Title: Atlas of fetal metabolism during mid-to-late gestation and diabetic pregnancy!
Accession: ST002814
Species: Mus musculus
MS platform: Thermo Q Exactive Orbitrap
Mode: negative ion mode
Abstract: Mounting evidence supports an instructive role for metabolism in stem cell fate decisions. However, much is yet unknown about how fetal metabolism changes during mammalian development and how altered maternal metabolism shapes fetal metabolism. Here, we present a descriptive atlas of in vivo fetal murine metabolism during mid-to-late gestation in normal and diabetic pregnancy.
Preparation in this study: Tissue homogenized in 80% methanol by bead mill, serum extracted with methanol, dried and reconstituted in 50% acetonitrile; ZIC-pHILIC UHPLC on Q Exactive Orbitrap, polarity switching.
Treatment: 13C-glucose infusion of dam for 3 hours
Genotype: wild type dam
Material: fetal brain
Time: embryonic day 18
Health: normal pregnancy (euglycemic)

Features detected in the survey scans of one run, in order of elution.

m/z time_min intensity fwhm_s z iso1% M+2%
344.8522 16.03 1.8e4 56 - - -
247.9301 16.03 1.5e4 60 - - -
442.8306 16.03 1.4e4 39 - - -
183.0272 16.08 8.0e4 38 - - -
206.9365 16.08 2.8e4 187 - - -
185.0253 16.08 2.6e4 102 - - -
276.9009 16.08 2.3e4 66 - - -
272.0184 16.08 2.2e4 215 - - -
247.9116 16.08 1.9e4 31 - - -
520.8086 16.08 1.6e4 60 - - -
206.9103 16.08 1.2e4 45 - - -
222.9143 16.14 1.4e5 194 - - -
183.0297 16.14 7.1e4 21 - - -
234.9442 16.14 4.0e4 52 - - -
342.8722 16.14 2.3e4 45 - - -
316.8927 16.14 2.0e4 42 - - -
227.9152 16.14 1.9e4 49 - - -
200.9407 16.14 1.9e4 127 - - -
355.8777 16.14 1.5e4 56 - - -
271.9075 16.14 1.1e4 70 - - -
450.8161 16.14 1.1e4 28 - - -
246.9294 16.20 1.4e5 63 - - -
262.9075 16.20 5.7e4 56 - - -
224.9149 16.20 5.5e4 52 - - -
288.8862 16.20 3.9e4 49 - - -
290.0288 16.20 3.6e4 204 - - -
300.9160 16.20 3.5e4 35 - - -
248.9272 16.20 2.2e4 56 - - -
410.8236 16.20 1.7e4 35 - - -
323.8737 16.20 1.4e4 35 - - -
300.8936 16.20 1.4e4 24 - - -
382.8650 16.20 1.3e4 35 - - -
328.8785 16.26 8.5e4 49 - - -
312.9013 16.26 6.9e4 49 - - -
434.8417 16.26 4.0e4 28 - - -
264.9079 16.26 3.5e4 42 - - -
377.9823 16.26 3.5e4 49 - - -
448.8359 16.26 2.7e4 24 - - -
368.8679 16.26 2.5e4 17 - - -
426.8547 16.26 2.4e4 39 - - -
460.8424 16.26 2.2e4 49 - - -
335.8824 16.26 2.1e4 21 - - -
482.8245 16.26 1.6e4 24 - - -
548.7944 16.26 1.4e4 21 - - -
343.8698 16.26 1.1e4 28 - - -
266.9287 16.31 9.6e4 41 - - -
394.8494 16.31 7.0e4 28 - - -
332.9004 16.31 6.5e4 31 - - -
250.9200 16.31 6.0e4 24 - - -
352.8934 16.31 4.7e4 28 - - -
418.8653 16.31 4.6e4 24 - - -
239.9289 16.31 3.8e4 24 - - -
378.8727 16.31 3.2e4 31 - - -
388.8646 16.31 3.1e4 14 - - -
421.8495 16.31 3.1e4 10 - - -
370.8720 16.31 3.0e4 21 - - -
318.8876 16.31 2.9e4 14 - - -
292.9087 16.31 2.7e4 38 - - -
500.8118 16.31 2.6e4 17 - - -
238.9124 16.31 2.5e4 21 - - -
330.8801 16.31 2.0e4 31 - - -
417.9747 16.31 1.7e4 21 - - -
118.0077 16.31 1.2e4 155 - - -
291.8949 16.37 1.0e5 21 - - -
344.8760 16.37 8.8e4 21 - - -
336.8878 16.37 8.5e4 17 - - -
303.9019 16.37 8.5e4 21 - - -
182.9379 16.37 7.9e4 21 - - -
364.8721 16.37 7.8e4 21 - - -
372.8926 16.37 7.6e4 24 - - -
450.8407 16.37 7.1e4 27 - - -
389.8699 16.37 6.8e4 14 - - -
311.8905 16.37 6.5e4 21 - - -
438.8642 16.37 6.4e4 24 - - -
417.8550 16.37 5.3e4 20 - - -
470.8355 16.37 4.3e4 20 - - -
101.9795 16.37 3.8e4 38 - - -
283.9060 16.37 3.4e4 17 - - -
306.9212 16.37 3.4e4 27 - - -
258.9087 16.37 2.8e4 24 - - -
477.8334 16.37 2.6e4 14 - - -
436.8435 16.37 2.2e4 17 - - -
524.8299 16.37 1.9e4 14 - - -
182.9445 16.37 1.5e4 24 - - -
405.8455 16.37 1.5e4 14 - - -
356.8843 16.43 1.0e5 17 - - -
397.8581 16.43 8.2e4 17 - - -
409.8665 16.43 6.6e4 20 - - -
495.8341 16.43 6.3e4 21 - - -
462.8486 16.43 6.1e4 17 - - -
373.8849 16.43 5.8e4 17 - - -
503.8227 16.43 5.5e4 27 - - -
548.8152 16.43 5.4e4 21 - - -
523.8183 16.43 4.9e4 20 - - -
515.8300 16.43 4.8e4 20 - - -
399.8694 16.43 4.4e4 14 - - -
556.8043 16.43 3.9e4 21 - - -
384.8753 16.43 3.8e4 20 - - -
406.8696 16.43 3.6e4 17 - - -
346.8876 16.43 3.4e4 17 - - -
